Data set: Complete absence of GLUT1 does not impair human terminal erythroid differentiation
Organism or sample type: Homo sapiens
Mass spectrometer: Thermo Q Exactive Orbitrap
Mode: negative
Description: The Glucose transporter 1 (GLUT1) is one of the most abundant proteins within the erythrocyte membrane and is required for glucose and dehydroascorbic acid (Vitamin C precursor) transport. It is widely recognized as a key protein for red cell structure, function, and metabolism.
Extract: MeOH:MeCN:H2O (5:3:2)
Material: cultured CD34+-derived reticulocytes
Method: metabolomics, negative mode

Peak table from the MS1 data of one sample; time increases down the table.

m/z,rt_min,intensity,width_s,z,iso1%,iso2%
298.0466,0.08,1.6e3,9,-,-,-
194.9878,0.13,2.1e3,6,-,-,-
314.9687,0.13,1.5e3,20,-,-,-
118.9254,0.14,6.1e3,3,-,-,-
144.0735,0.14,1.5e3,4,-,-,-
166.9827,0.15,1.9e3,21,-,-,-
805.1041,0.15,1.5e3,7,-,-,-
523.0802,0.17,1.8e3,7,-,-,-
174.8599,0.17,1.7e3,14,-,-,-
172.8887,0.17,1.6e3,9,-,-,-
326.9088,0.17,1.5e3,10,-,-,-
203.0222,0.17,1.5e3,10,-,-,-
261.0254,0.17,1.4e3,12,-,-,-
118.9253,0.18,4.9e3,2,-,-,-
99.0072,0.18,2.4e3,4,-,-,-
416.8990,0.18,2.0e3,3,-,-,-
125.0230,0.18,1.8e3,9,-,-,-
730.1791,0.18,1.8e3,5,-,-,-
83.0486,0.18,1.8e3,6,-,-,-
126.0183,0.18,1.4e3,5,-,-,-
731.1769,0.18,1.4e3,4,-,-,-
310.8776,0.19,1.8e3,12,-,-,-
149.0596,0.19,2.2e3,16,-,-,-
111.0437,0.19,1.4e3,14,-,-,-
157.0495,0.19,1.4e3,10,-,-,-
118.9314,0.21,2.9e3,14,-,-,-
206.9282,0.21,2.4e3,4,-,-,-
150.8884,0.22,1.5e4,4,-,-,-
152.8854,0.22,5.5e3,3,-,-,-
120.8954,0.22,3.1e3,6,-,-,-
141.0180,0.23,2.8e3,26,-,-,-
199.0066,0.23,1.7e3,5,-,-,-
125.0958,0.23,1.6e3,16,-,-,-
201.1124,0.23,1.5e3,6,-,-,-
88.0025,0.23,1.4e3,12,-,-,-
216.0541,0.23,1.4e3,7,-,-,-
116.9589,0.24,2.0e3,14,-,-,-
113.9875,0.24,1.8e3,13,-,-,-
116.0784,0.24,1.7e3,13,-,-,-
211.1334,0.24,1.5e3,15,-,-,-
162.9300,0.24,1.4e3,6,-,-,-
84.9891,0.24,2.4e4,4,-,-,-
157.0107,0.24,2.3e3,21,-,-,-
248.9133,0.24,2.2e3,7,-,-,-
314.8855,0.24,1.8e3,8,-,-,-
280.9571,0.24,1.7e3,12,-,-,-
172.1414,0.24,1.5e3,10,-,-,-
130.9823,0.25,6.1e3,22,-,-,-
804.1068,0.25,2.1e3,8,-,-,-
159.9782,0.25,1.7e3,10,-,-,-
187.1330,0.25,1.7e3,16,-,-,-
113.0593,0.25,1.7e3,4,-,-,-
338.9297,0.25,1.4e3,18,-,-,-
116.9710,0.26,1.3e4,23,-,-,-
152.9769,0.26,3.5e3,19,-,-,-
87.0184,0.26,3.2e3,13,-,-,-
173.9939,0.26,2.8e3,20,-,-,-
99.0072,0.26,2.3e3,10,-,-,-
597.0990,0.26,2.2e3,21,-,-,-
684.1730,0.26,1.7e3,6,-,-,-
269.2486,0.26,1.6e3,16,-,-,-
362.8917,0.26,1.4e3,7,-,-,-
266.8618,0.26,1.4e3,10,-,-,-
78.9173,0.27,8.9e3,3,-,-,-
170.0449,0.27,1.8e3,6,-,-,-
445.0849,0.27,1.7e3,13,-,-,-
92.9264,0.28,9.1e3,25,-,-,-
158.8920,0.29,7.4e3,11,-,-,-
164.9627,0.29,1.4e3,15,-,-,-
581.1397,0.30,1.5e3,6,-,-,-
131.0156,0.30,1.5e3,11,-,-,-
159.9380,0.31,1.4e3,5,-,-,-
328.9012,0.32,1.7e3,6,-,-,-
178.9783,0.33,2.2e3,11,-,-,-
210.9581,0.33,1.6e3,4,-,-,-
197.1175,0.33,1.6e3,2,-,-,-
158.8920,0.35,6.3e3,9,-,-,-
227.1648,0.35,1.7e3,13,-,-,-
747.1366,0.35,1.4e3,7,-,-,-
84.9891,0.36,2.5e4,5,-,-,-
162.9669,0.36,8.7e3,3,-,-,-
174.8599,0.36,2.4e3,3,-,-,-
115.0499,0.36,1.8e3,14,-,-,-
199.0968,0.36,1.7e3,11,-,-,-
299.0440,0.36,1.4e3,13,-,-,-
179.9021,0.36,1.4e3,8,-,-,-
146.9600,0.36,5.6e3,22,-,-,-
729.1781,0.36,2.5e3,18,-,-,-
581.1401,0.36,1.9e3,9,-,-,-
893.1559,0.36,1.7e3,20,-,-,-
731.1775,0.36,1.5e3,8,-,-,-
177.9850,0.37,4.5e3,5,-,-,-
199.1332,0.37,3.5e3,17,-,-,-
639.1278,0.37,3.1e3,22,-,-,-
224.0319,0.37,1.8e3,8,-,-,-
134.0234,0.37,1.8e3,10,-,-,-
150.0080,0.37,1.8e3,6,-,-,-
597.1207,0.37,1.7e3,3,-,-,-
157.0495,0.37,1.6e3,5,-,-,-
293.1758,0.37,1.6e3,26,-,-,-
196.8941,0.37,1.5e3,6,-,-,-
155.0451,0.37,1.5e3,6,-,-,-
154.0498,0.37,1.5e3,5,-,-,-
216.0542,0.37,1.4e3,9,-,-,-
158.9774,0.38,1.0e4,19,-,-,-
80.9153,0.38,6.2e3,6,-,-,-
122.0233,0.38,6.1e3,27,-,-,-
137.0231,0.38,5.1e3,26,-,-,-
232.9243,0.38,4.4e3,25,-,-,-
120.8954,0.38,2.2e3,7,-,-,-
231.1750,0.38,2.0e3,7,-,-,-
202.9519,0.38,1.8e3,13,-,-,-
125.0230,0.38,1.6e3,12,-,-,-
201.1125,0.38,1.5e3,3,-,-,-
108.0200,0.38,1.4e3,15,-,-,-
377.0037,0.40,1.7e3,18,-,-,-
463.1134,0.42,1.7e3,15,-,-,-
256.9126,0.42,1.4e3,10,-,-,-
280.9570,0.42,1.9e3,4,-,-,-
150.9466,0.42,1.7e3,3,-,-,-
162.9669,0.43,1.1e4,6,-,-,-
174.9552,0.43,8.3e3,19,-,-,-
160.9756,0.43,7.0e3,22,-,-,-
117.0543,0.43,4.5e3,26,-,-,-
140.9768,0.43,2.3e3,26,-,-,-
123.0550,0.43,2.1e3,17,-,-,-
144.0654,0.43,1.8e3,5,-,-,-
84.9891,0.44,2.3e4,7,-,-,-
150.8884,0.44,9.7e3,4,-,-,-
640.1288,0.44,2.2e3,20,-,-,-
264.9260,0.44,2.0e3,11,-,-,-
140.9848,0.44,2.0e3,12,-,-,-
328.9012,0.44,2.0e3,4,-,-,-
137.0343,0.44,1.8e3,14,-,-,-
200.9443,0.44,1.6e3,10,-,-,-
168.9721,0.44,1.4e3,5,-,-,-
258.9423,0.44,1.4e3,5,-,-,-
127.0135,0.45,2.5e3,9,-,-,-
128.0033,0.45,1.6e3,3,-,-,-
134.9718,0.46,9.3e3,3,-,-,-
138.9863,0.46,1.5e3,5,-,-,-
656.1595,0.46,1.5e3,8,-,-,-
132.8988,0.47,7.0e3,4,-,-,-
68.0126,0.47,5.4e3,3,-,-,-
113.0342,0.47,2.4e3,3,-,-,-
655.1593,0.47,2.1e3,10,-,-,-
188.9709,0.48,1.1e4,27,-,-,-
118.9254,0.48,5.8e3,2,-,-,-
72.0075,0.48,5.3e3,24,-,-,-
216.0172,0.48,2.1e3,3,-,-,-
83.0487,0.48,1.4e3,8,-,-,-
158.8919,0.48,5.9e3,5,-,-,-
173.0809,0.48,4.2e3,2,-,-,-
196.9007,0.48,2.8e3,4,-,-,-
228.0297,0.48,2.1e3,4,-,-,-
167.0190,0.48,1.6e3,7,-,-,-
685.0964,0.49,6.2e4,1,-,-,-
441.9693,0.49,1.8e4,2,-,-,-
216.8530,0.49,1.4e4,2,-,-,-
91.0205,0.49,1.2e4,11,-,-,-
308.9157,0.49,4.4e3,2,-,-,-
155.1066,0.49,2.8e3,10,-,-,-
96.9680,0.50,3.2e4,21,-,-,-
358.0182,0.50,2.2e4,3,-,-,-
86.0233,0.50,1.2e4,3,-,-,-
444.0690,0.50,1.1e4,3,-,-,-
102.0543,0.50,4.2e3,2,-,-,-
128.5259,0.51,7.5e4,3,-,-,-
196.0606,0.51,5.1e4,3,-,-,-
682.0400,0.51,4.8e4,2,-,-,-
827.0582,0.51,3.1e4,2,-,-,-
849.0403,0.51,2.9e4,2,-,-,-
438.0821,0.51,2.1e4,2,-,-,-
594.0045,0.51,1.6e4,4,-,-,-
514.0378,0.51,1.5e4,4,-,-,-
143.0701,0.51,1.5e4,29,-,-,-
213.0635,0.51,1.4e4,3,-,-,-
198.0400,0.51,1.3e4,4,-,-,-
424.0097,0.51,1.3e4,2,-,-,-
184.9538,0.51,1.2e4,2,-,-,-
266.9002,0.51,1.1e4,2,-,-,-
322.0034,0.51,1.1e4,2,-,-,-
601.0089,0.51,1.0e4,2,-,-,-
376.0994,0.51,1.0e4,2,-,-,-
215.0428,0.51,8.8e3,2,-,-,-
150.5210,0.51,8.2e3,2,-,-,-
151.0388,0.51,7.9e3,12,-,-,-
390.1152,0.51,7.7e3,2,-,-,-
645.0142,0.51,7.2e3,2,-,-,-
77.7152,0.51,6.3e3,2,-,-,-
375.9818,0.51,5.4e3,2,-,-,-
129.0372,0.51,5.4e3,2,-,-,-
404.0150,0.51,4.9e3,2,-,-,-
488.0444,0.51,7.1e4,2,1,14,-
246.9407,0.51,6.2e4,4,-,-,-
368.9993,0.51,2.9e4,3,-,-,-
284.9107,0.51,2.6e4,3,-,-,-
137.5312,0.51,2.5e4,3,-,-,-
113.0229,0.51,1.9e4,5,-,-,-
552.8931,0.51,1.7e4,2,-,-,-
